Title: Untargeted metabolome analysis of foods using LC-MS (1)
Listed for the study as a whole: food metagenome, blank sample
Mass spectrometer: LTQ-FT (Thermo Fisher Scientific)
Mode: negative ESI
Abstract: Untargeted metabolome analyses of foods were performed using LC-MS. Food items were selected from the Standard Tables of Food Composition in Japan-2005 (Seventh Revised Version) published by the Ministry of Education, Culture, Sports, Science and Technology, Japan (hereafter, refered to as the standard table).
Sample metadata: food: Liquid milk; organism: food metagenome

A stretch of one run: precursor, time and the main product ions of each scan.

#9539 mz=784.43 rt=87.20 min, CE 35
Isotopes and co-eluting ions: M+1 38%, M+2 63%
low (≤ 5 %):
439.264
mid (5–25 %):
748.627
high (> 25 %):
454.253

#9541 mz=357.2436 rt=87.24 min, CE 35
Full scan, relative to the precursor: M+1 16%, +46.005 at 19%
low (≤ 5 %):
170.991, 215.104, 285.348, 297.317, 315.322, 321.378
mid (5–25 %):
299.291, 323.301, 341.341
high (> 25 %):
339.330

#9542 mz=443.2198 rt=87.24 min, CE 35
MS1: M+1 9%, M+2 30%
mid (5–25 %):
244.019, 293.062, 371.109, 389.312, 397.166, 426.016
high (> 25 %):
253.160, 259.180, 323.081, 335.382, 353.362, 355.432, 375.326, 387.468, 399.165, 400.091, 407.306, 425.073

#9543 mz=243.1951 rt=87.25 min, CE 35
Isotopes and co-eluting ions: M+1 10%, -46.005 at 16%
low (≤ 5 %):
155.088, 172.910
mid (5–25 %):
92.947, 185.072, 187.121, 200.125, 201.154, 202.810, 210.998, 226.005, 227.017, 228.986
high (> 25 %):
181.150, 182.935, 196.975, 199.070, 206.976, 225.144

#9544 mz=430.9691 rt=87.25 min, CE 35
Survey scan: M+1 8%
low (≤ 5 %):
152.927, 412.653
mid (5–25 %):
169.964, 230.881, 288.248, 312.362, 341.303, 367.312, 388.477, 389.666, 393.448, 394.190, 395.247, 413.473, 414.468
high (> 25 %):
168.983, 281.054, 282.111

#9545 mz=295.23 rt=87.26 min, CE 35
low (≤ 5 %):
180.898, 185.177, 197.145, 225.085, 239.016, 258.102, 267.275
mid (5–25 %):
112.957, 235.226, 249.142, 253.276, 279.217
high (> 25 %):
179.097, 195.229, 251.255, 277.229

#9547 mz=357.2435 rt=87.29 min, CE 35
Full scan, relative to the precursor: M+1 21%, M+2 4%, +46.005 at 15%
low (≤ 5 %):
185.164, 297.355, 299.338
mid (5–25 %):
215.210, 229.221, 285.262, 323.363, 341.274
high (> 25 %):
339.360

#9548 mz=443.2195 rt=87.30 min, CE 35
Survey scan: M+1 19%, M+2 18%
mid (5–25 %):
198.934, 243.093, 292.996, 298.329, 319.091, 329.187, 363.222, 367.410, 383.119, 397.336, 398.400, 408.099
high (> 25 %):
259.124, 337.191, 353.361, 387.471, 389.327, 407.193

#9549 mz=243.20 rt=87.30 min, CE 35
low (≤ 5 %):
96.950, 136.930, 220.853, 228.069
mid (5–25 %):
175.008, 183.206, 194.892, 207.130, 214.268, 214.880, 226.000
high (> 25 %):
197.254, 199.090, 225.118, 227.142, 228.960

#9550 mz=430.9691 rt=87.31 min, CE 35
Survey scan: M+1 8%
low (≤ 5 %):
241.051, 358.044
mid (5–25 %):
219.026, 231.202, 231.964, 282.015, 328.855, 341.321, 342.329, 352.182, 364.110, 387.752, 393.295, 396.160
high (> 25 %):
168.853, 281.076, 413.112, 414.076

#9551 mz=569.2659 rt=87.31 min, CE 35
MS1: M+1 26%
mid (5–25 %):
231.814, 312.340, 332.943, 342.388, 481.412, 485.422, 489.461, 494.591, 508.866, 525.349, 527.149, 551.343
high (> 25 %):
241.065, 253.255, 315.124, 389.335, 407.375, 533.063

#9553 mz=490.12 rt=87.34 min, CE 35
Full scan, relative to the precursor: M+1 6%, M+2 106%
low (≤ 5 %):
445.946
mid (5–25 %):
453.683
high (> 25 %):
454.336

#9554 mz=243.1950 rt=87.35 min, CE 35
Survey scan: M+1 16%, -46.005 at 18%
low (≤ 5 %):
131.862, 151.069, 153.067, 204.768, 220.941
mid (5–25 %):
171.071, 173.087, 181.227, 201.044, 207.961, 212.972, 215.113
high (> 25 %):
197.177, 198.976, 225.118, 225.963, 227.127, 228.063

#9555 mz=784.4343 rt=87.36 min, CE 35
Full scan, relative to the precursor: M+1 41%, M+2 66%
low (≤ 5 %):
452.320, 581.020
mid (5–25 %):
746.572, 765.567
high (> 25 %):
454.288, 748.643

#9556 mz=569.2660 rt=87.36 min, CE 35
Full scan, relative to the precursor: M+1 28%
low (≤ 5 %):
251.072, 254.262, 285.864, 333.396, 495.154, 523.351
mid (5–25 %):
223.028, 423.330, 482.308, 524.717, 525.551, 533.348, 560.168
high (> 25 %):
241.125, 253.245, 315.090, 389.208, 551.191

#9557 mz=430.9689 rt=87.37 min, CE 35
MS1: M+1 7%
mid (5–25 %):
148.897, 169.959, 219.071, 231.244, 283.087, 339.385, 347.160, 371.287, 387.269, 388.448, 395.410, 403.671, 415.053
high (> 25 %):
168.927, 281.007, 282.171, 385.129, 413.219

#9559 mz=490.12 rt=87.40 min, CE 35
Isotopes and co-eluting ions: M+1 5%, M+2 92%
low (≤ 5 %):
455.430, 471.652
high (> 25 %):
454.282

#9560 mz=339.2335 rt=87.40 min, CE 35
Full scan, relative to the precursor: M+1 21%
mid (5–25 %):
184.012, 295.193, 322.286, 323.326
high (> 25 %):
183.040, 321.300

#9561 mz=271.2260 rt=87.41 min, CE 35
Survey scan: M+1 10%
low (≤ 5 %):
126.953
mid (5–25 %):
227.028, 235.080, 255.305
high (> 25 %):
225.204, 253.247

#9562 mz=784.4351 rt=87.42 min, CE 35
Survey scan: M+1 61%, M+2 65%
low (≤ 5 %):
775.055
mid (5–25 %):
748.479
high (> 25 %):
454.196

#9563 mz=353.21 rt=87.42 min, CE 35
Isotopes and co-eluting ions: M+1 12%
mid (5–25 %):
259.289, 309.333, 317.222, 337.367
high (> 25 %):
335.252

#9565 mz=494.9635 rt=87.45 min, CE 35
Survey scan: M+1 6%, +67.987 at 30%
low (≤ 5 %):
457.250
mid (5–25 %):
456.225, 458.238
high (> 25 %):
431.108

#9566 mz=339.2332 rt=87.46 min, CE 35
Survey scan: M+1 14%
low (≤ 5 %):
198.035, 245.245, 295.159, 311.190
mid (5–25 %):
183.995, 271.336
high (> 25 %):
183.042, 321.274, 323.334

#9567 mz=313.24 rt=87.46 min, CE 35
low (≤ 5 %):
199.167
mid (5–25 %):
184.992, 197.146, 241.238, 255.267, 267.272, 277.151
high (> 25 %):
253.218, 269.313, 295.177

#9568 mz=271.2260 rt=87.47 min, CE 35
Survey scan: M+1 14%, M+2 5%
low (≤ 5 %):
183.973, 204.836, 211.038, 240.920, 243.097
mid (5–25 %):
127.098, 227.187, 235.105
high (> 25 %):
225.232, 253.219

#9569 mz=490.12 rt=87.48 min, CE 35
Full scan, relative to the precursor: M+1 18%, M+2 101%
low (≤ 5 %):
471.313, 472.268
high (> 25 %):
454.193

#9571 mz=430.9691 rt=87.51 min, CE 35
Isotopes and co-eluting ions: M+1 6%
low (≤ 5 %):
143.878, 218.847, 325.295, 349.268
mid (5–25 %):
230.945, 269.212, 342.314, 385.452, 394.069, 413.278
high (> 25 %):
168.948, 281.059

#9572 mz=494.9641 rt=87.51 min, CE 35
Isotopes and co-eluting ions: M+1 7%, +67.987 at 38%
low (≤ 5 %):
457.149
mid (5–25 %):
456.191, 458.228
high (> 25 %):
431.047

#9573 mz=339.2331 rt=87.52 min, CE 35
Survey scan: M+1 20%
low (≤ 5 %):
184.032, 285.145, 321.952
mid (5–25 %):
271.202, 295.288, 323.300
high (> 25 %):
182.926, 321.272

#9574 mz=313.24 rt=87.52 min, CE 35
low (≤ 5 %):
125.139, 183.947, 185.102, 217.207, 255.994
mid (5–25 %):
199.216, 251.305, 253.289, 277.281, 285.111, 297.123
high (> 25 %):
197.147, 295.263

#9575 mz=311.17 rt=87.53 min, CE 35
low (≤ 5 %):
166.982, 169.859, 198.107, 225.132, 238.920, 240.208, 253.087, 255.224
mid (5–25 %):
184.023, 197.125, 243.105, 249.312
high (> 25 %):
182.948, 293.227

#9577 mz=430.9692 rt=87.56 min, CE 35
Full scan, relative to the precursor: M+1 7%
low (≤ 5 %):
162.182, 282.170, 283.080, 352.406, 395.267
mid (5–25 %):
230.974, 339.344, 341.106, 342.820, 385.295, 394.240, 412.340, 413.297
high (> 25 %):
169.022, 281.040

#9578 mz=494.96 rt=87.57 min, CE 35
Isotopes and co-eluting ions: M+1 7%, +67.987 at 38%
low (≤ 5 %):
457.405, 459.292
mid (5–25 %):
456.213, 458.343
high (> 25 %):
431.116

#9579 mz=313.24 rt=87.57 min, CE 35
low (≤ 5 %):
277.089, 285.154, 297.270
mid (5–25 %):
171.076, 185.052, 199.094, 239.052, 249.205, 253.227, 267.205, 293.332
high (> 25 %):
197.202, 251.259, 269.216, 295.303

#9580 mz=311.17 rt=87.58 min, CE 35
low (≤ 5 %):
227.051
mid (5–25 %):
183.930, 197.094, 198.130, 243.166, 267.246
high (> 25 %):
183.010, 293.220

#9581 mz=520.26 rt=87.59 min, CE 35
low (≤ 5 %):
152.968, 329.002, 432.769, 438.255, 455.953
mid (5–25 %):
446.118, 475.554, 482.177, 501.461, 502.396, 503.468
high (> 25 %):
433.391, 484.281

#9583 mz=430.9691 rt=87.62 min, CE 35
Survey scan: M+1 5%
low (≤ 5 %):
141.881, 159.887, 219.112, 221.025, 311.208, 341.198
mid (5–25 %):
231.056, 231.918, 347.029, 386.796, 389.201, 395.227, 413.217
high (> 25 %):
168.834, 281.033

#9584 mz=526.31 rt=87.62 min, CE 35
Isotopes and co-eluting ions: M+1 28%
mid (5–25 %):
508.317, 509.428
high (> 25 %):
466.385

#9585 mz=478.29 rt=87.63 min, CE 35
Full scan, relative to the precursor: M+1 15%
mid (5–25 %):
460.080
high (> 25 %):
281.276

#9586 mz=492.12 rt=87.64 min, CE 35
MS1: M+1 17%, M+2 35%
low (≤ 5 %):
446.447, 449.210, 473.725
mid (5–25 %):
455.338
high (> 25 %):
454.230, 456.238

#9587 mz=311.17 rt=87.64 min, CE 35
low (≤ 5 %):
157.050, 170.092, 253.276, 269.298
mid (5–25 %):
184.055, 196.951, 225.128, 247.211, 267.204
high (> 25 %):
182.968, 249.248, 293.198

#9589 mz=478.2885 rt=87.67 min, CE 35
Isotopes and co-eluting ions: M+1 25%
high (> 25 %):
281.290

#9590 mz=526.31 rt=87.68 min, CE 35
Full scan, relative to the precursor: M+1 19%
low (≤ 5 %):
480.051
mid (5–25 %):
488.150, 508.152, 509.231
high (> 25 %):
466.359

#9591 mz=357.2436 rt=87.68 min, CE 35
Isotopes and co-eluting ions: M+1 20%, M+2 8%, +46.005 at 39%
low (≤ 5 %):
187.000, 215.109, 256.875, 297.202
mid (5–25 %):
285.258, 323.253, 341.307
high (> 25 %):
339.249

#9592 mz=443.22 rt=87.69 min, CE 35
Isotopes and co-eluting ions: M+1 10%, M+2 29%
mid (5–25 %):
181.188, 243.224, 264.238, 277.218, 281.040, 324.136, 363.279, 373.805, 387.916, 397.219, 405.312, 406.973, 413.665, 424.434
high (> 25 %):
292.947, 353.277, 387.224, 425.353

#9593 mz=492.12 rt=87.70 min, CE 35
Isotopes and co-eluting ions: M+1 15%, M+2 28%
low (≤ 5 %):
344.103, 447.469, 473.382
mid (5–25 %):
445.370
high (> 25 %):
454.284, 455.438, 456.343

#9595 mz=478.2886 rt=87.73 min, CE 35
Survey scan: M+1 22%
high (> 25 %):
281.285

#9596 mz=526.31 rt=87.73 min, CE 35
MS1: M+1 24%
low (≤ 5 %):
439.263, 465.703, 470.139, 471.328, 508.290
mid (5–25 %):
509.238
high (> 25 %):
466.417

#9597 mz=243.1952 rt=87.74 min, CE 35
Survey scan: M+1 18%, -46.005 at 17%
low (≤ 5 %):
112.991, 138.840, 142.937, 152.829, 195.102, 199.883, 206.827, 211.183, 213.172, 215.031, 229.046
mid (5–25 %):
127.171, 182.982
high (> 25 %):
197.176, 199.189, 225.112, 225.902, 227.060

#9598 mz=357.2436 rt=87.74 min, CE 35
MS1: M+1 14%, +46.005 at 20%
low (≤ 5 %):
187.020, 297.276, 299.253
mid (5–25 %):
215.210, 313.221, 323.272, 341.264
high (> 25 %):
339.293

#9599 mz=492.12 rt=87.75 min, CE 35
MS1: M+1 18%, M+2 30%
low (≤ 5 %):
407.187, 457.150
mid (5–25 %):
455.220, 474.271
high (> 25 %):
454.301, 456.147

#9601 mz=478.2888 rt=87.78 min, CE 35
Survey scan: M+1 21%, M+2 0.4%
high (> 25 %):
281.283

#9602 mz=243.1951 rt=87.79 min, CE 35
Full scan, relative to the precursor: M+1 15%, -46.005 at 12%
mid (5–25 %):
75.095, 94.885, 109.996, 117.055, 151.171, 183.099, 184.942, 201.036, 202.869, 207.906, 211.232
high (> 25 %):
199.106, 199.862, 207.062, 214.834, 225.158, 225.920, 226.997

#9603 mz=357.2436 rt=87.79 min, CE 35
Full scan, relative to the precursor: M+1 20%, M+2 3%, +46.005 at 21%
low (≤ 5 %):
171.212, 187.018, 201.128, 215.204, 257.022
mid (5–25 %):
229.231, 285.211, 299.323, 313.298, 323.286
high (> 25 %):
339.319

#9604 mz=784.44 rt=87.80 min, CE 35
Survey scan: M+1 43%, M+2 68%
low (≤ 5 %):
439.320, 738.143, 766.252
mid (5–25 %):
748.563
high (> 25 %):
454.197

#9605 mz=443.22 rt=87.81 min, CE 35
mid (5–25 %):
243.044, 259.270, 281.118, 294.279, 324.265, 362.323, 374.205, 383.035, 389.107, 399.222, 399.889, 425.772, 428.017
high (> 25 %):
293.103, 353.344, 387.436, 397.229, 425.072

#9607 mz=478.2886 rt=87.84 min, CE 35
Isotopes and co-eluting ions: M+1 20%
high (> 25 %):
281.299

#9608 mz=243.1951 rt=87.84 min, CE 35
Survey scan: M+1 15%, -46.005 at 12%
low (≤ 5 %):
113.126, 175.163, 205.085
mid (5–25 %):
110.969, 181.173, 183.023, 199.952, 201.118, 203.017, 207.009, 216.068, 225.952
high (> 25 %):
199.015, 211.010, 225.140

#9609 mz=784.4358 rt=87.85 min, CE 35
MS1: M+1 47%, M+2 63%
mid (5–25 %):
748.564
high (> 25 %):
454.253

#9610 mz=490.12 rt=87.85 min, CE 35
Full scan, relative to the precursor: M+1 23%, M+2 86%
low (≤ 5 %):
452.212, 471.261
high (> 25 %):
454.296

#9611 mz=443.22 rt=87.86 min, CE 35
mid (5–25 %):
243.090, 294.036, 334.972, 346.355, 353.417, 374.117, 375.027, 389.443, 399.212, 405.258, 406.329, 407.113, 415.491, 425.326
high (> 25 %):
293.058, 324.058, 387.404, 397.305

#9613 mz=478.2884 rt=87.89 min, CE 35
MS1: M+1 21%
high (> 25 %):
281.301, 282.284

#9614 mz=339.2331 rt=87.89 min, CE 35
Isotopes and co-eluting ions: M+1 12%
low (≤ 5 %):
245.306, 271.051, 302.109
mid (5–25 %):
184.032, 197.016, 275.253, 295.073
high (> 25 %):
182.995, 321.261, 323.384

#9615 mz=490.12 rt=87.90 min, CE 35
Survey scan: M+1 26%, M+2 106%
low (≤ 5 %):
452.089, 472.083
high (> 25 %):
454.190

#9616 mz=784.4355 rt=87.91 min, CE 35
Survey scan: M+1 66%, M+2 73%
low (≤ 5 %):
710.195
mid (5–25 %):
765.890
high (> 25 %):
454.267, 748.599

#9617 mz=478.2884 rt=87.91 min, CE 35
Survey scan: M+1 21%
high (> 25 %):
281.341, 282.309, 283.305

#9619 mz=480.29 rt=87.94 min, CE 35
high (> 25 %):
281.303, 282.299, 283.311

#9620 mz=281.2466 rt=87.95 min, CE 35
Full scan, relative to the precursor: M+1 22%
low (≤ 5 %):
183.002, 193.088, 223.168
mid (5–25 %):
194.979, 197.161, 235.148, 238.051, 245.000, 264.048, 266.227
high (> 25 %):
237.235, 243.929, 245.964, 263.183, 265.149

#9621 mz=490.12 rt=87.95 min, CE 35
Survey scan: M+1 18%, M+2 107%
high (> 25 %):
454.197

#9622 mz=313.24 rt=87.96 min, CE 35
low (≤ 5 %):
129.980, 142.153, 182.846, 228.838, 262.949
mid (5–25 %):
183.882, 184.890, 211.115, 235.197, 249.265, 253.232, 294.681, 297.070
high (> 25 %):
197.197, 199.198, 251.310, 269.214, 295.368

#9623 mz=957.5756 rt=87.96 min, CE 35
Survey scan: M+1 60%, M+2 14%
mid (5–25 %):
861.674, 875.048, 893.754
high (> 25 %):
627.052, 769.633, 927.761, 937.078

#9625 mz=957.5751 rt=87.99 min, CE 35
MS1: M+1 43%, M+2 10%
mid (5–25 %):
867.544
high (> 25 %):
477.333, 478.344, 493.017, 627.067, 730.993, 861.600, 885.788, 899.675, 920.966, 921.570, 939.390

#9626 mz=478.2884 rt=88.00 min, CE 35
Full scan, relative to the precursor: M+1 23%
high (> 25 %):
281.328, 282.322

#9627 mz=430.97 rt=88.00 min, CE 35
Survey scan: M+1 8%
mid (5–25 %):
161.151, 180.849, 210.884, 325.898, 341.394, 345.083, 371.303, 373.228, 386.432, 388.389, 389.351
high (> 25 %):
168.983, 231.001, 281.035, 387.416, 395.229, 412.469, 413.315
